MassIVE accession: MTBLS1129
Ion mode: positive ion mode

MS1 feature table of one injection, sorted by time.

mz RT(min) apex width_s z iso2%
578.314 2.69 4.2e3 1 - -
518.266 2.69 4.2e3 2 - -
218.977 2.69 4.2e3 3 - -
413.460 2.69 4.1e3 2 - -
417.449 2.69 2.7e4 2 2 -
417.699 2.69 2.5e4 3 - -
246.170 2.69 1.5e4 2 - -
441.230 2.69 8.2e3 2 - -
328.658 2.69 8.2e3 2 - -
639.338 2.69 7.9e3 2 - -
575.298 2.69 6.9e3 2 3 -
215.125 2.69 6.7e3 3 - -
306.144 2.69 5.0e3 2 - -
426.940 2.69 4.0e3 2 - -
446.235 2.70 1.8e4 3 2 -
328.160 2.70 1.6e4 2 - -
632.270 2.70 1.4e4 3 - -
147.091 2.70 1.2e4 4 - -
543.231 2.70 1.1e4 2 - -
354.590 2.70 9.8e3 2 2 -
654.257 2.70 9.2e3 2 - -
670.224 2.70 8.3e3 2 1 -
218.148 2.70 4.4e3 5 - -
777.884 2.70 1.9e4 2 2 -
560.259 2.70 1.8e4 2 2 -
552.276 2.70 1.4e4 3 2 -
759.172 2.70 1.3e4 3 - -
777.634 2.70 1.2e4 2 2 -
393.757 2.70 1.0e4 2 2 -
541.523 2.70 7.8e3 1 - -
759.374 2.70 7.4e3 3 - -
948.205 2.70 7.0e3 2 - -
392.675 2.70 5.2e3 2 - -
330.202 2.70 4.8e3 2 - -
571.249 2.70 4.4e3 2 2 -
579.231 2.70 4.4e3 2 - -
766.565 2.70 4.0e3 3 - -
758.976 2.71 1.4e4 2 - -
758.773 2.71 1.1e4 2 - -
437.866 2.71 1.1e4 2 3 -
948.460 2.71 7.2e3 4 - -
497.224 2.71 5.2e3 2 - -
758.575 2.71 5.2e3 2 - -
526.291 2.71 5.1e3 3 2 -
526.538 2.71 5.0e3 3 - -
373.695 2.71 4.8e3 2 - -
549.748 2.71 1.8e4 2 2 -
379.484 2.71 1.1e4 2 3 -
167.549 2.71 4.3e3 228 - -
511.758 2.72 1.5e4 2 - -
465.922 2.72 1.1e4 3 3 -
698.376 2.72 9.6e3 2 2 -
632.829 2.72 4.2e3 2 2 -
573.305 2.72 1.3e4 2 2 -
511.508 2.72 1.3e4 2 2 -
681.674 2.72 9.6e3 2 3 -
516.307 2.72 8.8e3 2 2 -
524.614 2.72 6.5e3 2 - -
478.571 2.72 5.4e3 2 - -
273.951 2.72 5.1e3 9 - -
546.298 2.72 4.2e3 3 - -
737.390 2.73 8.2e3 2 2 -
578.802 2.73 7.6e3 1 2 -
641.771 2.73 6.3e3 2 2 -
504.580 2.73 5.8e3 3 3 -
524.942 2.73 5.3e3 2 - -
491.934 2.73 1.8e4 2 3 -
394.876 2.73 1.8e4 2 3 -
428.186 2.73 1.3e4 2 3 -
585.772 2.73 6.3e3 2 - -
386.169 2.73 5.1e3 3 - -
321.389 2.73 4.9e3 2 - -
321.641 2.73 4.2e3 2 - -
413.885 2.74 1.9e4 2 3 -
492.265 2.74 1.3e4 4 3 -
488.681 2.74 8.3e3 2 2 -
591.808 2.74 8.3e3 1 2 -
339.696 2.74 6.9e3 2 - -
948.710 2.74 6.8e3 4 - -
620.318 2.74 6.4e3 2 2 -
400.584 2.74 1.9e4 2 3 -
371.133 2.74 1.5e4 2 - -
670.846 2.74 1.3e4 2 2 -
448.235 2.74 1.1e4 2 - -
255.944 2.74 1.0e4 44 - -
460.214 2.74 9.8e3 2 - -
364.982 2.74 9.2e3 3 - -
456.683 2.74 8.1e3 2 2 -
874.414 2.74 5.2e3 3 - -
478.489 2.74 5.2e3 2 - -
478.238 2.74 5.1e3 2 - -
703.310 2.74 4.4e3 2 - -
455.978 2.75 1.2e4 2 2 -
456.226 2.75 1.1e4 3 - -
600.378 2.75 9.8e3 2 2 -
364.986 2.75 9.6e3 2 - -
538.781 2.75 8.5e3 2 2 -
538.531 2.75 7.4e3 2 2 -
672.349 2.75 5.3e3 3 - -
365.866 2.75 2.9e4 2 3 -
